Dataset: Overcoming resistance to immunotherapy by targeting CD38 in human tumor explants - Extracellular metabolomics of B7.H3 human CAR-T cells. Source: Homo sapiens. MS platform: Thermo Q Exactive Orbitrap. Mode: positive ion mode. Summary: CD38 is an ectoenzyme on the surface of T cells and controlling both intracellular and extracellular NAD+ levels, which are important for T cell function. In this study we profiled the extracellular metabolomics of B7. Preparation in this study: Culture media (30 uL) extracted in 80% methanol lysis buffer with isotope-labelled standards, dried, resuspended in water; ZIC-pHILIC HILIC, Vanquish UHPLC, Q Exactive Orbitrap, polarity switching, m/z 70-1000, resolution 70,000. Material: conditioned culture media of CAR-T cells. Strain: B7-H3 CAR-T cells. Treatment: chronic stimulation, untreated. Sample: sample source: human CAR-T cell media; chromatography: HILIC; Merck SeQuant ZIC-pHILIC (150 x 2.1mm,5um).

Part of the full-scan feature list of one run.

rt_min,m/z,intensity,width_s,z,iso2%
4.31,164.056,4.7e5,14,-,-
4.31,490.121,4.6e5,10,-,-
4.31,181.108,4.3e5,7,-,-
4.31,139.098,4.1e5,13,-,-
4.31,489.125,4.0e5,7,-,-
4.31,205.108,3.6e5,9,-,-
4.31,264.144,3.4e5,29,-,-
4.32,114.066,1.2e6,5,-,-
4.32,305.124,1.2e6,30,1,-
4.32,151.098,1.0e6,6,-,-
4.32,178.098,3.5e5,30,-,-
4.34,180.080,5.8e5,12,-,-
4.34,484.211,3.9e5,20,-,-
4.34,465.133,3.7e5,24,-,-
4.34,309.108,3.6e5,12,-,-
4.34,441.152,3.5e5,17,-,-
4.34,243.103,3.4e5,17,-,-
4.36,120.066,1.7e6,10,-,-
4.36,353.135,1.2e6,18,-,-
4.36,107.060,8.3e5,21,-,-
4.36,136.062,6.7e5,12,-,-
4.36,144.079,5.5e5,15,-,-
4.36,407.183,4.9e5,13,-,-
4.36,206.048,3.5e5,15,-,-
4.36,244.118,3.4e5,15,-,-
4.38,353.146,7.0e5,15,-,-
4.38,160.097,6.0e5,29,-,-
4.38,271.093,5.0e5,21,-,-
4.38,303.071,4.6e5,23,-,-
4.38,124.063,4.4e5,25,-,-
4.40,126.055,3.1e6,16,-,-
4.40,134.027,2.9e6,15,-,-
4.40,727.208,2.3e6,16,-,-
4.40,157.050,1.4e6,14,-,-
4.40,440.149,1.2e6,37,-,-
4.40,230.114,1.1e6,16,-,-
4.40,397.081,1.1e6,67,1,-
4.40,312.105,8.5e5,12,-,-
4.40,353.087,8.2e5,13,-,-
4.40,142.050,7.3e5,30,-,-
4.40,332.112,5.9e5,16,-,-
4.40,194.085,5.8e5,46,-,-
4.40,139.039,5.3e5,17,-,-
4.40,162.039,4.9e5,15,-,-
4.40,352.938,4.1e5,26,-,-
4.42,353.099,1.6e6,14,-,-
4.42,187.072,8.4e5,13,-,-
4.42,298.103,6.9e5,31,-,-
4.42,254.114,6.0e5,25,-,-
4.42,253.131,4.9e5,62,-,-
4.42,353.291,4.4e5,12,-,-
4.42,88.022,4.2e5,12,-,-
4.42,308.124,3.5e5,8,-,-
4.44,202.108,2.2e6,16,-,-
4.44,597.205,2.0e6,9,1,-
4.44,173.092,1.8e6,17,-,-
4.44,146.118,1.3e6,26,-,-
4.44,550.198,1.2e6,11,-,-
4.44,152.057,1.2e6,17,-,-
4.44,324.092,1.1e6,18,-,-
4.44,261.108,1.1e6,16,-,-
4.44,297.108,1.0e6,20,-,-
4.44,246.114,8.0e5,17,-,-
4.44,392.076,7.5e5,21,-,-
4.44,176.038,3.7e5,8,-,-
4.44,130.065,3.4e5,9,-,-
4.46,204.087,2.5e6,23,-,-
4.46,184.097,9.7e5,25,-,-
4.46,467.196,8.9e5,17,-,-
4.46,166.050,5.6e5,9,-,-
4.46,267.109,4.6e5,14,-,-
4.46,377.105,4.5e5,25,-,-
4.46,139.042,4.0e5,11,-,-
4.48,252.090,4.0e5,37,-,-
4.48,159.092,3.8e5,38,-,-
4.48,157.061,3.6e5,20,-,-
4.50,115.087,3.5e6,10,-,-
4.50,114.061,3.1e6,14,-,-
4.50,214.071,1.9e6,23,-,-
4.50,333.177,1.1e6,18,-,-
4.50,148.087,5.4e5,11,-,-
4.50,96.056,4.4e5,34,-,-
4.52,403.183,1.8e6,9,1,-
4.52,370.154,1.3e6,30,-,-
4.52,198.078,9.8e5,23,-,-
4.52,423.189,7.7e5,21,-,-
4.52,198.096,6.7e5,14,-,-
4.52,322.176,4.5e5,34,-,-
4.52,352.198,3.4e5,5,-,-
4.54,114.060,1.2e6,9,-,-
4.54,183.094,9.2e5,8,-,-
4.54,98.071,7.4e5,5,-,-
4.54,182.129,5.8e5,13,-,-
4.54,167.093,3.9e5,11,-,-
4.54,96.044,3.4e5,13,-,-
4.55,139.087,1.6e6,13,-,-
4.55,261.071,7.2e5,10,-,-
4.55,359.158,6.4e5,18,-,-
4.55,181.080,5.4e5,8,-,-
4.57,164.118,7.0e5,9,-,-
4.59,114.074,1.5e6,15,-,-
4.59,213.107,4.2e5,6,-,-
4.61,86.071,2.3e6,16,-,-
4.61,228.122,1.6e6,14,-,-
4.61,350.121,6.7e5,33,-,-
4.61,441.198,4.7e5,16,-,-
4.61,488.158,4.6e5,15,-,-
4.61,279.131,4.3e5,11,-,-
4.61,118.082,4.1e5,18,-,-
4.63,129.066,1.4e6,16,-,-
4.63,326.146,6.1e5,22,-,-
4.63,170.137,5.9e5,22,-,-
4.63,328.161,3.7e5,6,-,-
4.65,249.107,3.5e5,13,-,-
4.67,212.103,2.3e6,24,-,-
4.67,114.100,2.0e6,11,-,-
4.67,114.053,1.0e6,13,-,-
4.67,128.034,9.1e5,14,-,-
4.67,155.093,5.6e5,17,-,-
4.67,152.022,3.8e5,17,-,-
4.69,402.114,2.6e6,16,1,-
4.69,339.141,2.5e6,10,-,-
4.69,114.034,2.3e6,8,-,-
4.71,118.065,3.5e6,5,-,-
4.71,422.186,3.2e6,21,-,-
4.71,311.037,8.3e5,14,-,-
4.71,469.195,7.9e5,8,-,-
4.71,438.181,4.0e5,14,-,-
4.71,100.112,4.0e5,31,-,-
4.71,243.097,3.5e5,14,-,-
4.73,86.060,2.8e6,5,-,-
4.73,149.060,2.8e6,5,-,-
4.73,112.051,9.4e5,14,-,-
4.73,170.093,8.7e5,15,-,-
4.73,508.186,6.5e5,10,-,-
4.73,377.105,4.8e5,29,-,-
4.73,242.158,4.4e5,15,-,-
4.75,278.087,1.8e6,16,-,-
4.75,124.087,1.3e6,5,-,-
4.75,233.096,7.0e5,15,-,-
4.77,199.085,1.3e6,41,-,-
4.77,91.054,1.1e6,8,-,-
4.78,241.155,2.7e6,24,-,-
4.78,226.082,2.0e6,15,-,-
4.78,121.078,1.3e6,7,-,-
4.80,353.099,1.5e6,16,-,-
4.80,198.078,8.6e5,22,-,-
4.80,490.175,4.6e5,7,-,-
4.80,291.060,4.6e5,21,-,-
4.80,204.123,3.5e5,20,-,-
4.82,331.109,2.7e6,36,-,-
4.82,210.050,1.5e6,17,-,-
4.82,247.092,1.2e6,21,-,-
4.82,329.093,7.3e5,37,-,-
4.82,267.077,6.3e5,17,-,-
4.82,147.085,6.3e5,7,-,-
4.84,353.094,2.2e6,52,-,-
4.84,91.054,2.0e6,6,-,-
4.84,298.114,1.5e6,16,-,-
4.84,325.154,1.3e6,33,-,-
4.84,728.210,1.2e6,22,-,-
4.84,392.076,1.0e6,25,-,-
4.84,377.094,9.3e5,31,-,-
4.84,353.293,6.8e5,11,-,-
4.84,177.103,6.4e5,25,-,-
4.84,79.054,6.3e5,16,-,-
4.84,162.039,5.9e5,23,-,-
4.84,93.070,4.8e5,11,-,-
4.86,154.098,2.2e6,13,-,-
4.86,166.143,2.1e6,14,-,-
4.86,120.116,1.7e6,13,-,-
4.86,597.206,1.3e6,20,1,-
4.86,166.032,1.0e6,9,-,-
4.86,411.177,9.7e5,20,-,-
4.86,148.076,9.6e5,16,-,-
4.86,120.047,7.8e5,9,-,-
4.86,132.053,7.6e5,16,-,-
4.86,189.070,6.1e5,20,-,-
4.86,136.087,5.3e5,13,-,-
4.86,464.162,4.5e5,6,-,-
4.86,417.110,4.3e5,24,-,-
4.88,166.096,3.1e6,17,-,-
4.88,705.226,2.2e6,23,-,-
4.88,174.058,1.7e6,25,-,-
4.88,77.039,1.4e6,17,-,-
4.88,166.062,8.9e5,9,-,-
4.88,217.064,8.5e5,23,-,-
4.88,105.070,7.1e5,18,-,-
4.88,199.117,5.0e5,14,-,-
4.88,155.118,3.9e5,37,-,-
4.90,128.101,3.5e6,16,-,-
4.90,207.113,2.9e6,17,1,-
4.90,114.037,2.7e6,17,-,-
4.90,250.092,2.3e6,25,-,-
4.90,121.078,2.3e6,8,-,-
4.90,560.207,2.1e6,20,-,-
4.90,246.099,1.9e6,22,-,-
4.90,311.123,1.8e6,30,1,-
4.90,518.196,1.4e6,16,-,-
4.90,158.090,7.1e5,15,-,-
